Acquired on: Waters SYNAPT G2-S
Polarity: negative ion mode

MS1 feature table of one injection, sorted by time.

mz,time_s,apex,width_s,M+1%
365.957,122,1.3e5,11,-
414.961,122,1.2e5,9,-
573.946,122,1.2e5,15,-
619.954,122,1.2e5,13,-
292.993,122,1.2e5,13,-
599.955,122,1.1e5,17,-
613.941,122,1.1e5,15,-
609.065,122,1.1e5,9,-
521.988,122,9.3e4,13,-
771.841,122,9.2e4,13,-
787.812,122,9.1e4,13,-
236.989,122,8.1e4,13,-
336.071,122,7.9e4,17,-
347.947,122,7.8e4,11,-
418.017,122,7.8e4,11,-
321.074,122,7.3e4,21,-
246.003,122,6.7e4,16,-
621.946,122,6.5e4,15,-
545.170,122,6.4e4,11,-
683.836,122,6.3e4,21,-
553.932,122,6.2e4,11,-
803.785,122,6.1e4,19,-
673.877,122,6.0e4,15,-
369.071,122,5.8e4,15,-
637.920,122,5.5e4,13,-
410.039,122,5.4e4,25,-
220.022,122,5.3e4,11,-
529.952,122,5.1e4,19,-
689.849,122,5.1e4,15,-
579.955,122,4.9e4,13,-
557.969,122,4.9e4,17,-
773.835,122,4.8e4,15,-
749.862,122,4.8e4,15,-
679.988,122,4.6e4,11,-
789.811,122,4.4e4,17,-
907.755,122,4.1e4,15,-
394.911,122,3.9e4,21,-
575.943,122,3.9e4,13,-
330.082,124,3.0e5,11,-
123.051,124,2.9e5,11,-
229.014,124,2.8e5,33,-
176.037,124,2.0e5,13,-
128.035,124,1.8e5,9,-
295.989,124,9.7e4,11,-
416.897,124,5.4e4,15,-
425.892,124,4.0e4,15,-
320.079,126,1.8e5,13,-
232.026,126,1.3e5,34,-
151.040,126,1.2e5,29,-
259.993,126,1.2e5,9,-
231.079,126,1.1e5,9,-
203.994,126,9.6e4,13,-
615.186,126,9.6e4,11,-
163.040,126,6.2e4,19,-
233.083,126,5.4e4,13,-
261.142,129,4.9e5,11,-
220.961,129,2.7e5,19,-
493.061,129,2.6e5,13,24
286.055,129,2.3e5,13,-
261.052,129,2.1e5,21,-
380.953,129,2.1e5,17,-
453.067,129,1.8e5,19,28
382.963,129,1.7e5,11,-
622.965,129,1.4e5,11,-
509.035,129,1.4e5,15,-
179.034,129,1.3e5,31,-
274.091,129,1.2e5,13,-
175.023,129,1.0e5,34,-
524.996,129,9.5e4,15,-
466.054,129,7.5e4,21,-
536.113,129,7.3e4,11,-
606.992,129,6.0e4,11,-
153.055,129,5.9e4,11,-
398.111,129,5.4e4,13,-
348.950,129,4.7e4,38,-
445.049,129,4.4e4,13,-
154.992,129,3.8e4,59,-
462.871,129,3.7e4,53,-
310.986,131,2.8e5,50,15
174.022,131,2.3e5,30,-
496.069,131,1.1e5,30,-
167.072,131,8.0e4,8,-
510.848,131,5.7e4,23,-
295.048,131,5.1e4,17,-
298.982,131,4.8e4,29,-
598.089,131,3.8e4,8,-
409.920,131,3.2e4,13,-
245.097,133,3.6e5,8,-
279.015,133,1.8e5,34,-
164.071,133,1.4e5,12,-
246.021,133,1.3e5,14,-
437.031,133,7.9e4,34,-
363.975,133,7.5e4,14,-
343.064,133,7.4e4,19,-
332.838,133,6.4e4,73,-
326.944,133,5.8e4,18,-
484.093,133,5.7e4,18,-
440.873,133,5.5e4,48,-
276.004,133,5.4e4,16,-
362.100,133,5.0e4,14,-
393.946,133,4.7e4,8,-
127.039,133,2.9e4,8,-
165.031,135,3.3e5,14,-
439.011,135,3.1e5,12,-
348.813,135,2.3e5,74,-
482.737,135,1.4e5,50,-
275.001,135,1.2e5,8,-
409.046,135,8.7e4,19,-
414.894,135,6.2e4,21,-
558.960,135,6.0e4,12,-
341.083,135,5.7e4,24,-
308.973,135,5.0e4,23,-
429.049,135,4.0e4,21,-
188.092,137,2.8e5,10,-
376.068,137,2.5e5,12,-
407.069,137,2.5e5,14,-
339.062,137,2.1e5,15,-
236.059,137,2.0e5,16,-
297.056,137,1.6e5,12,-
474.034,137,1.5e5,8,-
456.025,137,7.6e4,8,-
296.040,137,6.6e4,19,-
250.997,137,5.0e4,14,-
309.103,137,4.7e4,14,-
278.004,137,4.5e4,42,-
187.107,137,4.4e4,8,-
124.007,137,4.2e4,25,-
595.098,137,4.0e4,12,-
604.679,137,3.1e4,31,-
176.935,137,3.0e4,29,-
354.026,139,4.5e5,12,-
589.098,139,2.2e5,10,-
271.128,139,1.6e5,16,-
384.139,139,1.5e5,10,-
322.075,139,7.2e4,14,-
218.051,139,6.0e4,8,-
355.025,139,5.9e4,10,-
359.984,139,5.5e4,12,-
242.061,139,4.3e4,13,-
284.973,139,4.0e4,33,-
451.984,141,3.0e5,12,15
340.040,141,2.8e5,10,-
318.027,141,2.5e5,12,-
313.054,141,1.6e5,10,-
573.122,141,1.4e5,10,-
215.049,141,9.9e4,10,-
529.097,141,9.4e4,10,-
367.996,141,7.9e4,8,-
415.097,141,6.3e4,19,-
317.135,141,5.7e4,17,-
285.060,141,4.8e4,12,-
342.973,141,3.9e4,14,-
276.054,141,3.5e4,21,-
626.662,141,3.4e4,33,-
334.058,141,3.2e4,12,-
331.994,141,3.0e4,35,-
218.226,143,5.3e5,12,-
425.073,143,5.0e5,11,-
201.022,143,3.0e5,13,-
218.143,143,1.3e5,12,-
130.087,143,1.2e5,9,-
457.999,143,1.2e5,15,-
489.940,143,1.2e5,17,-
368.982,143,1.1e5,17,-
305.085,143,9.1e4,19,-
466.954,143,7.9e4,13,-
505.911,143,5.1e4,12,-
400.026,143,4.7e4,17,-
391.974,143,4.7e4,13,-
521.880,143,4.2e4,12,-
200.936,143,4.2e4,94,-
596.686,143,2.8e4,29,-
656.609,143,2.3e4,25,-
754.580,143,2.3e4,25,-
211.027,145,1.6e5,13,-
423.931,145,1.1e5,9,-
325.963,145,1.0e5,9,-
208.964,145,9.1e4,11,-
309.999,145,8.2e4,11,-
427.069,145,6.8e4,13,-
407.958,145,6.5e4,9,-
333.074,145,2.6e4,11,-
295.986,145,2.6e4,11,-
526.697,145,2.4e4,19,-
194.045,147,4.7e5,13,-
109.029,147,2.5e5,13,-
210.026,147,2.0e5,15,-
290.032,147,1.6e5,25,-
352.925,147,1.3e5,17,-
200.002,147,9.2e4,13,-
399.944,147,8.7e4,17,-
414.830,147,7.7e4,35,-
275.015,147,7.3e4,11,-
308.076,147,7.3e4,11,-
488.045,147,7.1e4,19,-
329.085,147,7.0e4,13,-
384.862,147,6.1e4,13,-
481.026,147,5.3e4,13,-
529.851,147,5.0e4,15,-
443.112,147,4.9e4,15,-
